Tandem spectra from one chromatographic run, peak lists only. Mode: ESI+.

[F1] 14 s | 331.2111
strong (>30%): 331.2094
medium (5-30%): 84.9812 105.0317 149.0560 181.0105 186.9812 212.9571 214.9608 216.9075 218.8672 222.9437 227.9559 240.9376 245.1325 256.9268 258.9315 278.1932 278.9396 279.2250 295.1919 297.2179 312.9140 313.2050 313.9323 329.1949 329.2283

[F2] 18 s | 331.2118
strong (>30%): 149.0575
medium (5-30%): 105.0318 135.9817 150.0608 168.9790 171.1140 194.9151 195.0174 216.8982 240.1864 266.9444 273.1569 292.7819 329.1846 331.2086
weak (<5%): 214.2153

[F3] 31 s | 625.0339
strong (>30%): 622.0286 623.0320
medium (5-30%): 477.9887 540.0063 558.0173
weak (<5%): 269.9379 289.9412 309.9489 331.9536 349.9648 351.9596 353.9569 373.9625 393.9703 413.9780 415.9738 455.9832 457.9787 475.9930 478.9927 541.0114 559.0161

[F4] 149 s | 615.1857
strong (>30%): 337.1028
medium (5-30%): 301.0706 302.0769 338.1090
weak (<5%): 161.0087 288.0312 300.3407 323.0579 337.1739 338.1889 339.1098 339.2811 377.0507 384.9719 444.9452 450.9567 486.9641 499.0238 530.0961 535.3472 573.2740

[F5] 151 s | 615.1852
strong (>30%): 337.1044
medium (5-30%): 301.0700 338.1081
weak (<5%): 226.0269 279.0997 293.0155 323.0526 335.1236 335.2630 337.1604 339.1182 339.2853 340.1205 376.9932 408.9184 470.5005 481.0690

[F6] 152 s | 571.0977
strong (>30%): 301.0725
medium (5-30%): 226.0239 293.0099 302.0726
weak (<5%): 146.0644 161.9964 227.0202 264.9254 293.0471 294.0146 302.8907 309.0117 316.0011 317.0928 319.0817 331.2126 363.9521 375.0286 428.3272 448.5101 460.4840 468.9756 470.9675 475.0016 483.0407 513.2958

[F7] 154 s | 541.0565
strong (>30%): 156.0104 271.0300
medium (5-30%): 108.0447 157.0138 272.0322
weak (<5%): 109.0477 116.0277 158.0052 177.9734 273.0262

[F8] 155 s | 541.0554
strong (>30%): 156.0105 271.0299
medium (5-30%): 92.0561 108.0415 158.0048 177.9822 201.0100 222.0817 272.0343 273.0292 394.7790
weak (<5%): 109.0424 116.0295 148.0850 252.8013 292.9373 293.0209 345.0003 411.9423 430.9030 438.2312 440.0072 502.9719 526.7408

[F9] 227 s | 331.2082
strong (>30%): 149.0595 331.2131
medium (5-30%): 105.0378 150.0629 184.9527 260.9321 269.8943 284.2004 298.0930 313.2031 329.1870 329.2342

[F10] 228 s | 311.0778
strong (>30%): 108.0434 156.0750
medium (5-30%): 127.0487 141.0505 154.0590 155.0688 156.0100 157.0768 173.0557 218.0213 230.0777 245.1005 311.0784
weak (<5%): 92.0487 93.0557 99.0557 110.0616 113.0598 140.0437 157.0092 157.0451 158.0798 174.0584 215.0982 219.0218 236.0303 237.0350 246.0987

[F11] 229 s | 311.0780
strong (>30%): 108.0438 156.0752
medium (5-30%): 92.0495 141.0516 154.0593 155.0665 156.0101 157.0780 173.0565 218.0208 230.0773 245.1011 311.0787
weak (<5%): 109.0468 110.0594 124.0492 126.0646 127.0494 139.0373 140.0433 157.0124 157.0466 174.0588 231.0805 236.0305 246.1032

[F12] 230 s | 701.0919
strong (>30%): 333.0593 355.0430
medium (5-30%): 334.0607 335.0589 342.1278 356.0371 385.0827
weak (<5%): 110.0963 129.0968 261.0909 301.0502 376.0038 390.1583 449.0558 464.1392 466.7447 487.0058 492.9439 536.9488 545.8962 588.0667 632.0171 640.5856 643.9928 681.0902

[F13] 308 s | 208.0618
strong (>30%): 184.1123 185.1126
medium (5-30%): 105.0283 113.9669 141.0585 148.0916 156.0777 162.0883 183.0174 185.0128 188.9759 196.1105

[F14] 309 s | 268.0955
strong (>30%): 184.1113 212.1051 268.0955
medium (5-30%): 130.8922 156.0783 177.0143 182.1050 185.1145 186.1201 188.1286 196.1124 213.1070 226.9736
weak (<5%): 128.0626 131.9448 135.1138 154.0636 157.0993 174.9004 176.8567 198.0501 208.1667 212.1913 243.0521

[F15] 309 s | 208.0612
strong (>30%): 184.1119
medium (5-30%): 105.0465 150.9808 156.0741 185.1071 185.1345

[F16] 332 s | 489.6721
strong (>30%): 268.0932 314.0819 319.0920 328.0975 333.1075 342.1129
medium (5-30%): 269.0969 286.1042 305.0768 329.1007 334.1019 343.1159 388.1020 489.6719
weak (<5%): 258.0757 276.0867 294.0969 298.0714 315.0858 316.0809 320.0942 333.2333 335.1018 342.0619 360.0708 370.0930 378.0820 389.1050

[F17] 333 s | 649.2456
strong (>30%): 336.1169 337.1196
medium (5-30%): 333.1078 342.1133 489.6723
weak (<5%): 268.0943 308.0854 319.0921 328.0984 334.1098 338.1225 343.1159 490.1740 490.6755

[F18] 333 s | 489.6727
strong (>30%): 268.0931 314.0820 319.0922 328.0977 333.1077 342.1131
medium (5-30%): 269.0970 286.1039 305.0771 316.0803 329.1007 334.0963 343.1153 370.0913 388.1022 489.6721
weak (<5%): 258.0779 276.0863 294.0969 298.0716 315.0847 320.0954 333.2466 335.1005 342.0614 360.0714 378.0817 389.1061

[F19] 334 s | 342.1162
strong (>30%): 268.0953
medium (5-30%): 184.1107 212.1060 258.0786 269.0980 276.0898 280.0629 286.1072 294.1019 298.0746 305.0768 314.0847 316.0839 319.0958 328.0979 334.0948 335.0986
weak (<5%): 213.1092 240.0690 240.0965 242.1150 270.1010 287.1112 295.1031 317.0881 333.1120 338.0903 342.1155

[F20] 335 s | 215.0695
strong (>30%): 184.1117 212.1057
medium (5-30%): 185.1152 213.1120
weak (<5%): 92.9020 135.0100 142.0650 153.9463 162.0978 173.0805 175.1057 182.1011 185.0860 212.1404

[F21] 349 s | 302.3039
strong (>30%): 302.3022
medium (5-30%): 88.0779 106.0889 107.0851 149.9416 156.9789 159.1174 165.9728 173.1037 173.1293 210.0133 215.1313 225.0449 247.0231 255.1526 284.2879 285.2946

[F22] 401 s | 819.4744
strong (>30%): 184.0716 421.2292
medium (5-30%): 146.9799 186.0822 198.1299 280.1388 321.1400 335.1729 422.2304 423.2457 447.2745 485.9038
weak (<5%): 95.0497 223.0597 252.1176 298.9501 315.1435 321.2430 389.0643 422.9142 469.2525 489.2709 491.0002 552.2173 580.9876 659.6714 783.2158 804.8793

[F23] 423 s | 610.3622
strong (>30%): 610.3657
medium (5-30%): 126.0584 189.0330 213.0644 295.7872 297.0167 302.1234 357.0091 366.4442 409.0674 475.9090 483.9182 501.0305 513.7614 525.2439 538.6752 549.0366 551.3404

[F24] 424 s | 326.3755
strong (>30%): 326.3770
medium (5-30%): 184.2003 186.2195
weak (<5%): 109.0996 116.9664 124.9570 148.9759 158.0188 160.0846 172.9814 187.2246 189.9099 195.0365 195.1181 197.0765 204.1106 219.8759 240.9323 249.1438 269.0632 272.9092 283.3161 296.2928 320.1071

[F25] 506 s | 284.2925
strong (>30%): 284.2954
medium (5-30%): 78.9307 102.0883 115.9672 123.0959 132.0020 147.0929 148.9566 171.1255 187.0993 192.8705 194.8616 197.1214 200.8673 202.8651 208.8911 210.8758 215.8846 220.8632 226.8981 228.8937 229.0989 230.8728 246.9099 248.8931 251.9109 263.1190 282.2251

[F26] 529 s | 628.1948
strong (>30%): 223.0632 225.0434 285.0089 299.0603 355.0710 356.0672
medium (5-30%): 167.0537 224.0637 226.0494 281.0497 282.0504 286.0203 287.0017 300.0593 301.0596 303.0167 304.0157 341.0136 342.0140 357.0676 359.0305 360.0224 361.0275 371.1053 372.0941 373.0862 375.0826 429.0847

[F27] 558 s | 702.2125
strong (>30%): 223.0626 285.0073 299.0613 355.0686 359.0268 429.0855
medium (5-30%): 167.0541 224.0608 225.0424 226.0424 239.0966 266.9967 281.0503 286.0053 297.0795 300.0600 301.0622 341.0198 342.0204 356.0748 357.0672 360.0314 361.0342 371.1002 372.0986 373.0852 374.0854 430.0902

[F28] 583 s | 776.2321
strong (>30%): 299.0637 355.0690 359.0269
medium (5-30%): 167.0538 223.0638 224.0621 225.0446 267.0016 268.9736 281.0501 285.0082 297.0779 300.0642 301.0592 303.0236 341.0197 342.0179 342.9977 356.0724 357.0644 360.0298 361.0332 371.1001 373.0768 374.0778 415.0359 429.0853 430.0875

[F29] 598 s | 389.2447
strong (>30%): 389.2492
medium (5-30%): 149.0230 157.0657 171.0662 223.0617 387.2300 387.2662
weak (<5%): 107.9648

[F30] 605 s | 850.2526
strong (>30%): 355.0701 356.0718 359.0265
medium (5-30%): 140.9057 167.0555 223.0660 224.0656 225.0425 239.0963 268.9716 281.0509 283.0326 285.0092 297.0852 299.0616 300.0612 301.0625 303.0190 341.0205 357.0702 360.0299 371.0995 373.0788 374.0767 429.0883 430.0975 445.1193 447.1194

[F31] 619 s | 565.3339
strong (>30%): 565.3347
medium (5-30%): 97.1079 160.9898 190.1755 279.2820 282.2743 283.2860 286.8114 299.3119 310.3093 343.7690 563.3770
weak (<5%): 149.1487 330.0497 499.1156 521.2819

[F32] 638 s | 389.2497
strong (>30%): 389.2490
medium (5-30%): 175.0156 188.0757 387.1954 387.2397 387.2739
weak (<5%): 225.0416 302.8294

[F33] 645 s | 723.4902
strong (>30%): 495.2637 551.3290 552.3302 607.3913 608.3948 663.4531
medium (5-30%): 439.2044 496.2694 497.2745 553.3374 609.4016 664.4584 685.4357 686.4368
weak (<5%): 162.9070 191.8992 271.1851 321.9229 363.1655 364.1706 383.1416 440.2049 461.2471 607.3333 607.4663 607.5908 665.4592 685.5137

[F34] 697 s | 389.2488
strong (>30%): 389.2490
medium (5-30%): 149.0173 222.0786 283.2645 387.2066 387.2343 387.2681
weak (<5%): 203.0680

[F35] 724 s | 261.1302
strong (>30%): 261.1300
medium (5-30%): 130.0614 136.0963 143.0888 149.0847 161.0944 175.0724 184.1000 192.1337 259.1195
weak (<5%): 82.9469 107.0455 124.0746 132.0429 135.0600 135.1046 146.0873 147.0775 149.0604 150.0606 154.0706 165.0924 174.0713 189.0945 191.0490 199.1635 226.1470 244.1410

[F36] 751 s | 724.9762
strong (>30%): 683.9520 701.9597 703.9587
medium (5-30%): 540.0220 562.0123 582.0148 602.0305 622.0333 665.9550 681.9528 684.9628 685.9438 702.9608 704.9601 706.6921 711.9583 712.9584 721.9626
weak (<5%): 491.7354 511.0897 519.1993 574.6446 585.3223 593.7252 627.6368 637.9474 682.9391 724.9791

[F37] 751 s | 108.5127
strong (>30%): 72.9341 81.9359 99.9431
medium (5-30%): 73.9398 79.9414 81.9155 90.9449 94.9358 97.9378 98.9563

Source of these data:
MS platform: impact
Method: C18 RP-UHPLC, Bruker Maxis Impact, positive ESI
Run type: standard
Material: standard mix (sulfamethazine, sulfadimethoxine)
Study: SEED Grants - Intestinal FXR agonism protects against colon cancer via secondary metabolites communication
